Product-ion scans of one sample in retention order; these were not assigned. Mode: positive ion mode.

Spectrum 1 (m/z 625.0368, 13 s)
477.990 7
540.004 17
541.006 4
558.017 5
622.029 100
623.032 33

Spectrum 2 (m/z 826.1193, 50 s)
188.070 48
189.073 5
205.096 11
622.029 100
623.030 12

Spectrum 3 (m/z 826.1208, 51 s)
146.060 5
188.069 40
205.096 9
622.028 100
623.031 16

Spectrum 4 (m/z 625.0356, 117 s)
393.972 4
477.990 6
540.007 16
541.010 4
558.018 5
622.029 100
623.033 34

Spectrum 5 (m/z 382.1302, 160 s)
91.052 10
107.047 22
108.051 6
119.047 15
137.059 100
138.065 8
187.005 6
246.077 7
302.174 14
382.135 8

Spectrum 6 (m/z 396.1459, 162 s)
107.047 35
119.047 6
151.074 100
152.079 9
316.191 23

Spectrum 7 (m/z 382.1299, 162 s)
107.048 32
119.049 18
136.077 5
137.058 100
138.060 6
164.070 15
166.122 7
187.002 7
302.175 28
382.125 6

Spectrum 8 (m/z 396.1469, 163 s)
107.048 48
119.046 6
151.074 100
152.076 9
316.190 26
317.192 8

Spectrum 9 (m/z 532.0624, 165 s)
316.192 17
354.142 26
355.139 8
372.145 100
373.151 16
390.156 27
391.161 6
395.160 6
434.103 9
452.101 26

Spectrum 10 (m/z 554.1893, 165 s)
128.051 17
174.057 17
307.105 20
324.143 25
354.130 19
372.146 100
373.152 22
390.158 19
434.094 27
452.104 59

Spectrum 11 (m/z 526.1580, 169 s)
106.064 100
128.051 28
147.091 41
160.042 26
174.058 75
175.084 46
201.065 27
307.111 54
324.137 58
333.090 27

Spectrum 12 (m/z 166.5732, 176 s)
109.043 17
128.047 24
134.060 19
135.046 51
136.054 29
137.056 29
148.054 100
155.059 62
161.026 32
163.065 64

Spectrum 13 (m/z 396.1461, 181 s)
107.048 47
119.048 6
151.074 100
152.078 9
316.190 27
317.192 5

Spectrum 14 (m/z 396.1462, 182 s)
107.048 40
119.048 8
151.074 100
152.078 9
316.190 20

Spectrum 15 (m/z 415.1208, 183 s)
107.049 9
151.075 41
152.081 5
173.056 100
316.189 18
317.192 8
338.173 8
354.138 6
357.120 4
372.147 17

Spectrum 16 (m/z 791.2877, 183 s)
151.074 11
302.172 4
316.190 100
317.191 21
396.145 49
397.148 5

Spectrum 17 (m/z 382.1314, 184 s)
107.048 100
108.051 8
119.048 6
137.059 95
138.061 10
217.017 40
234.044 5
301.166 5
302.175 34
303.178 5

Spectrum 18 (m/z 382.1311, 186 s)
107.048 100
119.050 7
137.059 99
217.017 62
218.015 5
234.043 6
301.170 6
302.174 32
303.177 8
382.135 7

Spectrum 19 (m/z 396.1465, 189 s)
107.049 52
114.036 4
119.047 12
136.052 7
151.074 100
152.079 13
160.041 8
218.091 12
316.186 19
317.191 5

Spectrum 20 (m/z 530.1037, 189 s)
110.058 11
126.055 4
138.053 27
156.062 6
170.025 26
185.051 12
321.089 8
354.071 100
355.078 23
356.066 5

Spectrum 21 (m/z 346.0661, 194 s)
130.051 6
167.025 7
217.023 100
218.026 13

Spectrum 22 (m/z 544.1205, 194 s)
122.059 9
152.069 35
184.041 29
185.048 9
335.107 7
368.086 100
369.087 19
370.084 5

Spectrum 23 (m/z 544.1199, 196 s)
92.048 7
122.060 12
140.066 11
152.068 42
184.042 39
185.049 7
320.081 5
335.109 10
368.087 100
369.092 28

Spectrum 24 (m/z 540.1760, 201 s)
106.064 94
160.043 42
173.069 30
178.085 52
200.036 25
201.066 50
206.081 36
259.070 76
264.098 36
333.091 100

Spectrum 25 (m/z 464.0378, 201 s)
92.048 41
122.059 29
138.053 26
152.071 84
184.042 100
185.045 16
327.145 20
384.082 56
390.120 28
447.185 39

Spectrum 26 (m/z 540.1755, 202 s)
106.064 100
160.042 45
173.071 26
178.085 42
200.036 26
201.064 58
206.079 28
259.072 61
264.097 37
333.089 92

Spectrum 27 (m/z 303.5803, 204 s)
106.063 26
114.036 99
115.084 18
160.042 100
171.043 26
189.054 54
199.038 17
207.065 57
217.050 27
247.037 16

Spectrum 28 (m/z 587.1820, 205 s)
106.064 74
160.041 32
279.064 29
333.090 37
349.116 46
352.126 100
389.113 35
403.125 52
430.102 91
468.221 59

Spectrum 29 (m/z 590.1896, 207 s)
270.121 14
271.068 26
315.141 16
352.125 100
353.130 25
387.160 20
430.103 88
431.106 19
436.199 14
468.221 56

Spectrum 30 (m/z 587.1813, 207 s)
106.065 54
271.065 27
279.065 26
284.053 23
333.090 28
349.119 25
352.126 96
403.126 26
430.103 100
468.223 55

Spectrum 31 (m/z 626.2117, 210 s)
106.064 47
143.081 15
160.042 20
201.064 20
264.086 15
281.114 24
333.092 33
541.011 14
623.031 100
624.031 42

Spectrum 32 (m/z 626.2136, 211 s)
106.063 33
143.082 11
160.042 15
201.067 11
248.137 13
281.110 11
333.089 24
541.005 18
623.031 100
624.035 29

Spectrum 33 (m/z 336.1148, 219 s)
164.070 13
198.060 14
274.081 34
278.072 12
302.073 13
303.083 31
306.069 13
320.084 19
321.091 24
336.114 100

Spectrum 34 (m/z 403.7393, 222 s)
94.028 4
111.031 9
154.049 31
160.042 4
162.111 8
185.052 100
186.053 12
218.010 8

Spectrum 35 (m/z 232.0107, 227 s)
133.039 24
134.046 100
149.032 80
150.041 51
181.004 13
182.012 10
184.042 37
199.030 57
200.038 60
232.009 35

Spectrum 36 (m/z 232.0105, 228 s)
133.038 24
134.047 100
149.033 95
150.041 53
164.005 14
181.006 15
184.044 23
199.030 41
200.037 83
232.009 23

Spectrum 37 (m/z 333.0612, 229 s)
213.101 27
226.072 48
227.115 13
229.096 14
240.085 17
241.096 100
242.100 13
255.110 24
257.128 28
283.105 16

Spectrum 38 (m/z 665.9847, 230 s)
283.104 18
301.118 13
323.099 11
325.107 12
333.062 100
334.039 9
334.063 14
576.897 11
622.028 20
665.976 11

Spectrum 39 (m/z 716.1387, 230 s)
138.053 13
192.062 56
200.035 11
222.018 39
253.993 25
333.061 77
334.061 16
368.044 12
406.062 100
407.066 12

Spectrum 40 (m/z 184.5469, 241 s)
108.045 8
110.057 11
136.038 20
137.014 36
138.024 9
138.055 49
154.050 23
165.012 55
166.019 100
167.022 9

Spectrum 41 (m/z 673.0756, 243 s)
246.923 75
264.078 23
266.054 9
290.950 100
291.955 11
309.077 9
310.082 39
311.089 12
436.986 11
479.034 43

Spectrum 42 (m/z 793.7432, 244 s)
183.147 23
197.129 16
211.143 33
213.086 100
284.122 43
285.131 19
443.143 20
514.176 44
763.939 17
764.429 17

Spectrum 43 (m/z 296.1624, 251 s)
110.058 59
124.074 100
125.082 42
136.075 36
164.069 52
211.123 86
212.129 29
225.137 36
283.145 34
285.158 79

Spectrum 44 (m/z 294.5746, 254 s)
114.032 14
115.053 10
143.079 73
164.073 10
172.007 9
181.027 27
189.047 10
199.039 88
217.048 100
218.054 13

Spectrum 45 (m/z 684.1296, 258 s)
246.925 79
250.061 33
311.155 25
376.967 11
419.014 100
420.021 23
490.085 14
508.099 84
509.102 23
622.034 18

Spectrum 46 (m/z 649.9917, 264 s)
215.067 9
263.072 17
372.822 100
454.297 12
472.301 55
473.313 22
516.877 18
578.917 10
648.336 14
649.989 20

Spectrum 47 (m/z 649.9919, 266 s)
187.074 20
263.072 16
363.122 10
372.820 68
378.179 11
472.302 31
477.326 10
516.889 10
560.904 16
649.988 100

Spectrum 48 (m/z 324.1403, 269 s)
151.075 21
180.101 100
181.105 15
192.033 22
210.043 23
220.027 22
228.055 35
238.039 34
251.072 52
256.049 49

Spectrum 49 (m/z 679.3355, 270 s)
192.102 100
193.105 15
204.102 37
264.084 27
301.153 40
317.185 15
343.164 24
367.163 15
429.166 23
492.248 32

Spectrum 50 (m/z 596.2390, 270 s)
106.064 100
159.076 29
160.042 33
192.103 27
201.065 25
201.085 54
220.098 22
259.071 31
306.143 19
333.089 53

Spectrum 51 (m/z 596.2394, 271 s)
106.064 100
158.080 21
160.042 29
192.103 15
201.084 43
215.103 18
237.125 17
259.071 19
306.143 18
333.092 51

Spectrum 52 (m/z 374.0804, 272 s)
104.049 10
114.036 13
117.055 5
159.055 29
160.043 10
215.045 11
331.085 100
332.087 17
360.125 39
361.125 7

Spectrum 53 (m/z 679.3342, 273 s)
192.101 100
193.104 11
204.101 10
220.096 9
264.087 20
301.155 32
317.184 9
343.165 19
389.170 13
429.164 11

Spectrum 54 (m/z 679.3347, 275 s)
192.101 100
193.106 11
220.095 8
264.086 21
301.155 28
317.186 12
343.163 19
357.180 8
389.171 10
429.163 10

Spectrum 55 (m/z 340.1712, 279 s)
110.059 24
125.081 19
126.089 12
132.080 11
166.084 100
192.102 75
219.172 30
269.126 11
283.140 10
295.140 13

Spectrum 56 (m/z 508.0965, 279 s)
246.924 91
249.053 7
250.061 100
251.062 21
376.966 14
419.013 59
420.019 9
505.300 8
506.303 6
508.093 15

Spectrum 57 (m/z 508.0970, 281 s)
246.924 80
250.063 100
251.066 16
311.147 8
376.976 9
419.015 32
420.013 21
505.300 38
506.295 18
508.098 10

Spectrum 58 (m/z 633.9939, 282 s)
306.146 7
329.149 4
362.174 18
363.174 4
372.819 5
417.916 11
488.884 6
514.886 4
544.902 4
633.995 100

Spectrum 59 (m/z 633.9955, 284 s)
362.173 13
385.308 77
386.305 13
403.298 14
403.335 10
461.254 12
461.322 100
479.348 10
544.911 12
633.989 28

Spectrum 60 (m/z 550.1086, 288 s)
100.111 9
143.080 13
160.040 15
339.267 9
357.270 10
414.299 20
415.305 12
454.292 100
455.294 16
550.104 24

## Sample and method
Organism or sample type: Homo sapiens
MS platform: maXis
Study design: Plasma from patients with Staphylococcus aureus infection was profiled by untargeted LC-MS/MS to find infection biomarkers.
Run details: material: plasma
Data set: S aureus infection biomarkers
Repository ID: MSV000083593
